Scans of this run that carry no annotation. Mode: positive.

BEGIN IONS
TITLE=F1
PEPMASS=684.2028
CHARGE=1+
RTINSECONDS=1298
147.0660 104
149.0452 208
207.0328 117
221.0849 415
225.0435 197
239.0955 88
266.9996 101
281.0517 177
285.0102 120
341.0185 999
355.0708 551
359.0292 520
400.9854 139
429.0895 336
END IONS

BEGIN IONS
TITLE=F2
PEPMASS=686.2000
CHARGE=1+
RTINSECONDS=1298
149.0451 413
221.0847 572
225.0434 317
341.0182 900
342.0184 507
343.0163 999
355.0703 469
356.0710 271
357.0682 558
359.0291 453
360.0287 246
361.0267 538
402.9837 209
431.0876 428
END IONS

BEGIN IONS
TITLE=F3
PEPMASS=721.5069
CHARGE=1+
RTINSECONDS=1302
107.0369 102
146.9824 163
184.0736 999
190.8903 97
371.7586 95
543.4492 108
549.0760 117
END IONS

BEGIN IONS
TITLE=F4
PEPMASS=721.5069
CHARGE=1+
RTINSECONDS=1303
184.0860 262
560.2886 169
575.5330 176
591.4196 197
597.4724 379
636.7519 493
661.5200 705
663.4644 695
677.1693 234
685.3945 504
696.2225 259
702.9282 389
703.7225 999
704.5511 379
END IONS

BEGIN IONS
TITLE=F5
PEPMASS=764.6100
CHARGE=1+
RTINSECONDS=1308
184.0511 999
185.0116 255
186.0281 100
END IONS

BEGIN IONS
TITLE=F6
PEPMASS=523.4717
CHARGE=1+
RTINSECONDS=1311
109.1068 23
111.1095 13
123.1123 39
125.1277 8
137.1216 35
165.1776 7
183.1847 8
193.1969 12
211.1763 143
221.2422 16
239.2358 129
267.2660 9
505.4162 6
523.4656 999
END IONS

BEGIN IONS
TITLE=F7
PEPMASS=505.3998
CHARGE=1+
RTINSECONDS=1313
98.9220 165
125.0005 284
163.0164 366
261.7688 163
429.3322 216
447.2873 999
460.8890 235
474.2144 208
END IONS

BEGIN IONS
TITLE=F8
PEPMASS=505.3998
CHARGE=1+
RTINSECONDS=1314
179.1868 74
252.9499 105
357.3063 65
445.3715 189
446.3159 228
447.3186 999
448.9420 70
469.4396 109
475.5078 73
477.7009 79
487.4786 786
488.4127 386
495.9700 94
497.0810 519
END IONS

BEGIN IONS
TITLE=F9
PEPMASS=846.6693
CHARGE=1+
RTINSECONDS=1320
184.1109 51
480.3666 56
504.3425 740
506.3821 176
705.7525 61
786.8804 88
787.6602 686
788.6896 504
810.6582 370
811.6680 128
816.6505 93
817.4874 66
828.6910 226
846.6616 999
END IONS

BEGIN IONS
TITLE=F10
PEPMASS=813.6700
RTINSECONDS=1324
184.0582 999
185.0337 262
186.0108 88
754.5743 71
795.7214 255
END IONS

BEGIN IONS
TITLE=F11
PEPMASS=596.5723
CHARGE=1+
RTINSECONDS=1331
335.2968 106
356.0580 129
467.2819 999
491.7053 131
522.7863 470
523.5174 865
536.3051 320
537.2324 186
538.3239 278
561.5038 121
577.6238 139
578.4497 589
579.5031 837
587.8726 137
END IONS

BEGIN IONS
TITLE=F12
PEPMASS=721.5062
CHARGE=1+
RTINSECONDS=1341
469.3723 187
591.4111 232
636.2257 943
637.2148 208
658.6326 277
661.3877 999
662.8481 268
663.6291 335
665.4369 292
685.4990 494
686.6017 174
702.8387 311
703.6079 993
704.6032 396
END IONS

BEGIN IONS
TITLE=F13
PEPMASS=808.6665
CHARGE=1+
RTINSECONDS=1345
146.9822 186
184.0736 724
185.0773 105
198.0895 153
262.2536 256
263.2555 57
264.2693 72
283.2611 69
418.4240 43
445.8949 44
624.5699 142
625.5748 999
749.5670 329
790.4645 255
END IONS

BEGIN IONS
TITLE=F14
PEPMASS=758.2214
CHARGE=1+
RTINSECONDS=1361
147.0659 230
149.0451 427
207.0328 110
221.0848 433
225.0434 192
281.0516 999
299.0623 487
326.9663 131
341.0184 689
344.9771 116
355.0707 394
359.0290 340
415.0374 476
429.0892 153
END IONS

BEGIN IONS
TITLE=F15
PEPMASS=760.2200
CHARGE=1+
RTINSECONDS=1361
147.0659 303
149.0452 692
221.0849 559
281.0516 999
282.0519 442
283.0490 407
299.0623 475
341.0187 602
342.0190 318
343.0164 368
355.0710 299
359.0294 337
415.0375 311
417.0363 388
END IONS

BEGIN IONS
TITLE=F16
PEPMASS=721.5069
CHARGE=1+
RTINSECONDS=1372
106.1061 456
143.0583 559
144.8560 472
184.0737 902
278.8933 432
347.7928 453
490.6634 509
667.4855 999
668.7436 535
671.7970 532
703.5359 526
END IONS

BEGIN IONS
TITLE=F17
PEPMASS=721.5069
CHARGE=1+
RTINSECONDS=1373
254.8582 148
363.1075 189
591.3651 182
595.4344 145
636.3564 488
661.3915 645
663.4479 707
665.5959 260
685.4048 525
686.6021 141
702.7374 319
703.6399 999
704.5372 255
712.6338 150
END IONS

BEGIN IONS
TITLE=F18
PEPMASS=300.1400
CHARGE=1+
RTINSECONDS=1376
140.0169 66
199.1392 63
200.2095 56
219.2517 77
226.2565 64
239.9448 96
241.0576 128
242.1575 63
242.9955 75
245.2079 112
255.2024 79
257.0805 86
282.1728 448
283.2005 999
END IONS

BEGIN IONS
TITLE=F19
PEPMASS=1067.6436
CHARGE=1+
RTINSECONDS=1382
787.3325 145
843.3954 713
899.4578 917
955.5203 999
1011.5829 197
END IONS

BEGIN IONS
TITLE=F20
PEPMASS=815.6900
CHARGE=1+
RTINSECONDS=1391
124.9999 42
184.0736 999
185.0771 218
186.0778 77
END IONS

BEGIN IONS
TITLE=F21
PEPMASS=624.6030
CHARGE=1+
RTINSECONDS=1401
169.1638 283
313.2350 553
314.3820 294
340.2972 225
357.7127 240
383.3941 216
513.1097 194
564.0409 193
565.2604 247
566.6224 475
568.3069 381
589.3442 191
596.4847 547
606.4386 999
END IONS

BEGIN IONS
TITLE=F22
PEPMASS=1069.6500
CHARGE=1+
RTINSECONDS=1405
900.4615 83
901.4637 211
956.5236 271
957.5264 999
1013.5891 119
END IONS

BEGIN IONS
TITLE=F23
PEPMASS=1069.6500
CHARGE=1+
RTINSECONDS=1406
957.5112 123
1012.8741 214
1013.5950 999
END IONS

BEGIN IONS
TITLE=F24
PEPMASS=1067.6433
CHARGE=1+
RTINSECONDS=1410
899.4573 216
955.5199 999
1011.5821 160
1067.6300 44
END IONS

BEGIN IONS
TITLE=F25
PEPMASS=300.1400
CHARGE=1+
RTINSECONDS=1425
106.1285 58
137.1165 57
188.2240 59
188.9138 83
194.1552 62
199.1102 240
206.1451 56
241.1116 81
242.9839 259
245.2589 229
258.1516 95
264.1143 71
282.2161 512
283.1190 999
END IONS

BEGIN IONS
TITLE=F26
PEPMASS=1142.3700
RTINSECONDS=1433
751.9273 206
797.5871 355
798.4274 197
809.4594 230
1056.9142 383
1057.7369 563
1066.9602 227
1082.1080 595
1082.8593 495
1083.8931 238
1084.8817 999
1086.8849 421
1123.7250 311
1125.0630 340
END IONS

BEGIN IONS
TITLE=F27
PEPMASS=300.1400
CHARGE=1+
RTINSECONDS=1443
109.1082 58
171.0232 231
177.0447 58
205.1597 89
209.8324 52
212.0356 81
221.2648 87
240.1460 176
253.2583 117
257.9253 163
265.1667 57
283.1761 999
END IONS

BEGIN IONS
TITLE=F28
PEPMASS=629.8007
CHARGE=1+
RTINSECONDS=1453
310.3107 999
311.3160 56
329.3278 271
END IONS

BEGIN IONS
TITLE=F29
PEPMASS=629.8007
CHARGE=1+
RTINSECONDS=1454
310.3271 999
311.2904 69
329.3456 189
377.2488 65
END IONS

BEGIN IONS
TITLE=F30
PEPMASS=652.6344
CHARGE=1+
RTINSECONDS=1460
309.3357 126
310.8340 120
337.2967 239
367.2986 140
370.3675 102
535.0587 99
547.3193 191
565.6337 173
593.4903 117
594.6763 499
596.4491 147
617.7100 125
634.3915 999
635.4182 987
END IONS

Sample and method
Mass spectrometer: LTQ Velos ETD
Run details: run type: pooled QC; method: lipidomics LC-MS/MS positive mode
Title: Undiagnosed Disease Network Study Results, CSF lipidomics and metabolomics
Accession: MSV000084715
